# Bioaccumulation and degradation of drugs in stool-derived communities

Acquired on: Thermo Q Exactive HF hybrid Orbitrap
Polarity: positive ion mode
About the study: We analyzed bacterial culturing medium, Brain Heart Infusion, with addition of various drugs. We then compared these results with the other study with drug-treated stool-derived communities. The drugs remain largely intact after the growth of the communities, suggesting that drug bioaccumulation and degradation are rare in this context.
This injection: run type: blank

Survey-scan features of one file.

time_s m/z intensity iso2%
155 356.908 6.0e4 -
155 301.141 5.5e4 -
155 169.122 4.8e4 -
155 380.199 4.5e4 -
155 176.066 4.0e4 -
155 167.107 3.6e4 -
156 288.921 1.3e5 -
156 147.121 1.2e5 -
156 294.865 6.7e4 -
156 177.149 5.1e4 -
156 109.101 4.7e4 -
156 321.885 3.7e4 -
156 140.070 3.2e4 -
156 185.128 3.2e4 -
156 134.060 2.9e4 -
156 156.093 5.7e5 -
156 214.101 2.0e5 -
156 277.910 1.5e5 -
156 216.138 6.5e4 -
156 565.567 6.5e4 -
156 151.050 5.8e4 -
156 181.134 5.0e4 -
156 157.083 4.8e4 -
156 175.108 4.6e4 -
156 168.038 3.9e4 -
156 261.145 3.8e4 -
156 249.134 3.7e4 -
156 239.149 3.6e4 -
156 198.236 3.4e4 -
156 79.009 3.0e4 -
156 171.102 2.8e4 -
157 218.988 9.4e4 -
157 187.108 7.1e4 -
157 139.087 7.0e4 -
157 382.837 6.4e4 -
157 512.822 4.0e4 -
157 152.054 3.5e4 -
157 190.107 3.3e4 -
157 395.846 3.2e4 -
157 211.946 3.1e4 -
157 82.066 2.9e4 -
157 494.812 1.2e5 -
157 368.885 9.5e4 -
157 314.850 6.4e4 -
157 310.860 5.0e4 -
157 127.050 4.4e4 -
157 215.139 4.1e4 -
157 521.773 3.8e4 -
157 418.787 3.4e4 -
157 140.997 3.3e4 -
157 219.157 3.1e4 -
157 124.097 3.0e4 -
158 234.956 1.2e5 -
158 214.145 1.2e5 -
158 355.876 1.0e5 -
158 214.030 9.7e4 -
158 261.918 8.8e4 -
158 261.110 7.5e4 -
158 196.155 5.3e4 -
158 199.169 4.5e4 -
158 79.034 3.4e4 -
158 195.994 2.6e4 -
158 139.988 1.2e5 -
158 183.989 1.1e5 -
158 328.916 1.0e5 -
158 305.898 4.7e4 -
158 193.930 4.3e4 -
158 153.091 3.3e4 -
158 140.962 2.9e4 -
159 134.019 6.6e4 -
159 196.187 4.7e4 -
159 196.179 1.1e5 -
159 120.048 4.9e4 -
159 176.140 4.8e4 -
159 149.117 4.7e4 -
159 253.180 4.6e4 -
159 207.159 4.4e4 -
159 213.114 3.9e4 -
159 151.062 3.3e4 -
159 279.180 3.0e4 -
159 132.077 2.2e5 -
159 406.329 9.2e4 -
159 239.106 8.2e4 -
159 176.092 6.4e4 -
159 213.983 6.2e4 -
159 388.342 5.3e4 -
159 73.065 4.7e4 -
159 190.123 4.1e4 -
159 146.118 3.3e4 -
159 101.116 2.9e4 -
159 103.956 2.7e4 -
160 192.999 5.2e5 -
160 256.007 3.4e5 -
160 147.113 3.1e5 -
160 234.025 2.5e5 -
160 329.029 2.4e5 -
160 263.042 1.8e5 -
160 375.090 1.6e5 -
160 261.042 1.6e5 -
160 330.118 1.6e5 -
160 307.978 1.5e5 -
160 204.952 1.4e5 -
160 241.060 1.4e5 -
160 285.997 1.2e5 -
160 381.001 1.2e5 -
160 251.086 1.2e5 -
160 384.347 1.1e5 -
160 265.038 9.9e4 -
160 266.952 9.6e4 -
160 269.161 9.5e4 -
160 229.046 9.5e4 -
160 319.000 9.3e4 -
160 306.039 9.3e4 -
160 431.051 9.2e4 -
160 212.985 7.7e4 -
160 255.984 7.4e4 -
160 196.220 7.0e4 -
160 373.919 5.8e4 -
160 346.019 5.7e4 -
160 236.026 5.3e4 -
160 323.971 5.2e4 -
160 179.128 5.1e4 -
160 167.118 5.1e4 -
160 223.996 5.0e4 -
160 159.121 4.9e4 -
160 384.990 4.3e4 -
160 119.086 4.0e4 -
160 196.153 3.6e4 -
160 195.088 3.3e4 -
160 138.058 3.3e4 -
160 361.019 3.2e4 -
160 145.097 2.8e4 -
160 153.012 2.7e4 -
160 156.077 3.0e5 -
160 132.066 1.9e5 -
160 239.060 1.6e5 -
160 244.970 1.5e5 -
160 92.068 1.3e5 -
160 397.017 1.0e5 -
160 60.058 9.9e4 -
160 453.033 8.9e4 -
160 194.999 8.1e4 -
160 216.981 8.0e4 -
160 272.939 7.0e4 -
160 245.978 6.9e4 -
160 287.980 6.4e4 -
160 166.091 4.5e4 -
160 242.284 4.2e4 -
161 333.950 9.7e4 -
161 205.025 6.3e4 -
161 132.130 6.3e4 -
161 139.049 5.0e4 -
161 231.971 5.0e4 -
161 118.081 3.8e4 -
161 296.207 2.9e4 -
161 282.968 2.1e5 -
161 224.012 5.9e4 -
161 145.122 4.6e4 -
161 232.114 4.3e4 -
161 199.169 3.9e4 -
161 121.069 3.1e4 -
161 123.100 2.9e4 -
162 77.040 1.5e5 -
162 214.030 1.3e5 -
162 350.956 6.6e4 -
162 100.040 5.1e4 -
162 327.078 4.6e4 -
162 118.069 3.9e4 -
162 177.055 3.9e4 -
162 178.036 3.6e4 -
162 196.119 7.6e4 -
162 164.029 6.5e4 -
162 301.141 6.0e4 -
162 197.167 4.9e4 -
162 69.045 4.7e4 -
162 235.119 4.6e4 -
162 148.112 3.9e4 -
162 159.113 3.3e4 -
162 203.114 1.6e5 -
162 226.951 1.1e5 -
162 235.169 4.4e4 -
162 199.144 4.1e4 -
162 221.154 3.8e4 -
162 304.248 3.8e4 -
162 227.220 2.8e4 -
162 538.539 2.5e4 -
163 98.072 5.1e4 -
163 150.027 4.5e4 -
163 143.959 4.1e4 -
163 168.038 3.5e4 -
163 328.915 1.1e5 -
163 287.889 7.3e4 -
163 134.169 7.1e4 -
163 341.924 5.2e4 -
163 132.111 4.3e4 -
163 447.347 3.7e4 -
163 199.917 3.6e4 -
163 392.287 3.5e4 -
163 236.113 2.8e4 -
164 104.158 2.2e5 -
